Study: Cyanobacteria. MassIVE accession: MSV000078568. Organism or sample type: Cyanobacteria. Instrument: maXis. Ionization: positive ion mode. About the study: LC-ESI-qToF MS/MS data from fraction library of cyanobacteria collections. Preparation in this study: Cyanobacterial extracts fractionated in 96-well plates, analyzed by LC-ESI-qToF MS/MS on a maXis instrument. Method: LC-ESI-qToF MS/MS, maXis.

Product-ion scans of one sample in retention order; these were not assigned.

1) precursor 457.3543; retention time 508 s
ions <- data.frame(mz = c(157.1031, 158.9597, 183.0888, 191.1087, 209.0754, 285.2350, 289.2153, 454.3707),
  I = c(59, 61, 55, 58, 35, 71, 77, 100))

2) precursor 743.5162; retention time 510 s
ions <- data.frame(mz = c(226.9447, 263.1229, 337.1752, 419.2768, 438.3063, 474.2388, 571.8094, 603.4130, 704.4857, 725.4977, 726.5206, 741.4114, 741.4862, 743.5061),
  I = c(2, 2, 2, 2, 2, 2, 2, 2, 2, 3, 2, 2, 7, 100))

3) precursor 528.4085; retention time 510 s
ions <- data.frame(mz = c(105.0723, 226.9554, 261.2049, 291.1783, 353.1446, 396.6619, 453.3443, 487.2957, 489.2220, 490.4510, 491.4256, 497.7908, 526.8428, 528.4013),
  I = c(10, 16, 8, 7, 8, 9, 7, 7, 7, 8, 7, 8, 8, 100))

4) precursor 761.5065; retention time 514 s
ions <- data.frame(mz = c(157.0879, 180.1461, 226.9560, 352.9048, 410.2052, 490.8825, 494.5627, 495.5591, 557.8690, 728.2429, 757.4717, 758.4968, 759.4814),
  I = c(13, 8, 12, 10, 8, 9, 8, 8, 8, 12, 7, 8, 100))

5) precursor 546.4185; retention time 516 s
ions <- data.frame(mz = c(107.9871, 116.0389, 136.0884, 141.1663, 281.1017, 299.1761, 336.1159, 381.2455, 401.2373, 413.1694, 444.3079, 511.0080, 528.4022, 546.4119),
  I = c(7, 7, 8, 9, 7, 8, 7, 11, 8, 8, 39, 8, 20, 100))

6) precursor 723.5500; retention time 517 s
ions <- data.frame(mz = c(226.9512, 291.1987, 325.2375, 615.4747, 669.5059, 670.5104, 687.5244, 688.5187, 705.5320, 706.5323, 707.5286, 721.4640, 721.5036, 723.5406),
  I = c(15, 17, 23, 17, 36, 21, 78, 25, 100, 76, 21, 20, 14, 15))

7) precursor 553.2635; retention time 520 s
ions <- data.frame(mz = c(133.9836, 177.1029, 242.2018, 311.3005, 320.2306, 341.0634, 419.1852, 448.3146, 497.9631, 502.3921, 514.3875, 520.2634, 533.4074, 553.2571),
  I = c(6, 7, 9, 9, 6, 7, 11, 7, 7, 7, 7, 6, 20, 100))

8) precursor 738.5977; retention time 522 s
ions <- data.frame(mz = c(159.1552, 226.9459, 237.1609, 250.1272, 255.1794, 332.2989, 421.3451, 527.3607, 684.5836, 704.5746, 720.5699, 725.4885, 735.5034, 736.5286),
  I = c(41, 35, 30, 35, 36, 37, 47, 31, 33, 31, 31, 62, 100, 34))

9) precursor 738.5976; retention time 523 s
ions <- data.frame(mz = c(95.0820, 200.9613, 217.1925, 226.9502, 378.2998, 393.2203, 498.3321, 527.2602, 613.4323, 629.1085, 725.4971, 735.4574, 735.5146, 736.5128),
  I = c(35, 42, 38, 48, 44, 36, 37, 39, 35, 38, 47, 38, 100, 64))

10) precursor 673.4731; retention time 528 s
ions <- data.frame(mz = c(145.1024, 165.1132, 188.1048, 189.0888, 251.0726, 269.1125, 348.2134, 363.1142, 394.2355, 394.2632, 404.4331, 460.1028, 586.6101, 641.9536),
  I = c(58, 69, 74, 66, 77, 68, 81, 56, 58, 100, 95, 77, 82, 76))

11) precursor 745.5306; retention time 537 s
ions <- data.frame(mz = c(709.3905, 741.4861, 742.4933, 743.5073, 745.5207),
  I = c(4, 9, 8, 85, 100))

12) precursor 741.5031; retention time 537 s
ions <- data.frame(mz = c(181.0984, 237.1242, 260.8928, 287.1674, 298.1408, 302.1683, 325.1326, 360.2903, 467.5225, 579.3535, 586.2678, 631.4672, 703.5240, 739.4625),
  I = c(73, 76, 61, 64, 64, 80, 56, 54, 57, 61, 63, 69, 100, 60))
